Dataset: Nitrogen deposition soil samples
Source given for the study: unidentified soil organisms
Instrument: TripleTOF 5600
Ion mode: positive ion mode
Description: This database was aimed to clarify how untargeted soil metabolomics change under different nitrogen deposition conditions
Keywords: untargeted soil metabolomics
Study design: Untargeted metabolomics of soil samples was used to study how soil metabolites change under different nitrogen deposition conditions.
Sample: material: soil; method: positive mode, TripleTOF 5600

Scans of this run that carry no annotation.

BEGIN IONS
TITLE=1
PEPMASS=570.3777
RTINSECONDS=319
512.329 100
86.095 87
213.154 64
237.192 17
72.081 9
END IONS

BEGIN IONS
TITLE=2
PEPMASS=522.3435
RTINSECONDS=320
459.251 100
487.304 84
209.074 74
469.317 74
451.282 72
505.143 67
155.071 63
69.036 57
451.315 54
351.115 40
522.339 39
195.039 36
175.148 31
187.098 29
336.251 27
245.131 27
281.057 21
133.104 20
505.298 19
211.147 18
441.300 18
282.054 14
END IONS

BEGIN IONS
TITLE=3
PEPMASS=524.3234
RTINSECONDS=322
480.326 100
373.127 34
336.255 16
341.100 12
334.250 12
145.044 12
524.321 10
489.295 10
185.095 9
127.034 5
478.126 5
END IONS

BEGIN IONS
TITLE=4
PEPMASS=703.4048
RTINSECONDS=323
703.401 100
685.390 28
376.260 8
294.246 7
657.394 7
133.067 5
235.155 4
86.097 3
165.096 2
END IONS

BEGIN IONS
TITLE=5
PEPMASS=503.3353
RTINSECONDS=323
457.324 100
467.346 37
450.283 36
213.134 25
281.183 21
151.120 21
117.102 18
403.295 17
223.094 13
341.016 8
259.151 7
101.059 4
END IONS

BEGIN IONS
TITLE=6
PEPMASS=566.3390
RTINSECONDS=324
566.346 100
557.842 28
489.231 19
409.163 15
86.099 12
80.049 8
243.097 7
87.099 5
72.084 5
END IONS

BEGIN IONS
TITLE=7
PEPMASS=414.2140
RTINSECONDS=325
414.209 100
376.262 33
275.171 28
208.146 27
238.108 26
209.134 21
302.189 15
292.206 14
218.128 12
222.079 9
368.217 8
125.074 7
193.122 6
293.182 5
224.098 3
END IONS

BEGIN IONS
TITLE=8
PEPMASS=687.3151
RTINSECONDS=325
409.164 100
376.262 39
669.391 19
195.112 14
407.278 10
506.347 7
430.074 7
669.422 6
376.247 6
312.253 6
641.390 4
105.073 2
END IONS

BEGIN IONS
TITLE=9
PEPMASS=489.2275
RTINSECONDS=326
105.070 100
249.113 12
119.049 11
489.230 8
369.176 4
121.066 4
83.050 3
80.052 3
103.054 3
383.155 3
111.044 3
77.039 2
79.056 2
69.036 2
247.098 2
129.055 2
85.030 2
81.035 1
293.103 1
91.056 1
163.074 1
142.081 1
END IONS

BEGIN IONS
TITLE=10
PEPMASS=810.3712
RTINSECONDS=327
810.366 100
425.135 92
155.070 48
345.156 22
241.108 21
449.203 19
517.228 17
793.350 17
603.260 17
431.190 15
259.116 15
327.142 14
69.034 11
363.162 11
707.296 10
277.128 9
398.238 7
173.083 6
793.318 6
689.317 5
499.215 5
775.309 5
END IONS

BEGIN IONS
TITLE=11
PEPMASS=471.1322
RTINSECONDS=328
471.136 100
425.128 63
124.992 46
185.013 23
245.046 11
98.977 10
263.061 8
219.033 8
305.074 8
351.080 6
443.138 5
215.041 3
351.104 2
337.109 2
105.071 2
136.992 2
231.015 2
152.985 2
94.982 2
143.003 2
275.059 2
173.032 2
END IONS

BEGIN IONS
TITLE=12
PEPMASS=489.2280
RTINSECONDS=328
105.071 100
119.051 12
249.111 10
489.228 8
103.054 5
229.083 4
369.171 4
129.055 4
121.065 3
69.035 2
111.046 2
83.051 2
85.032 2
426.120 2
443.112 2
77.041 2
103.134 2
443.094 2
79.055 2
131.085 2
81.036 2
102.127 2
END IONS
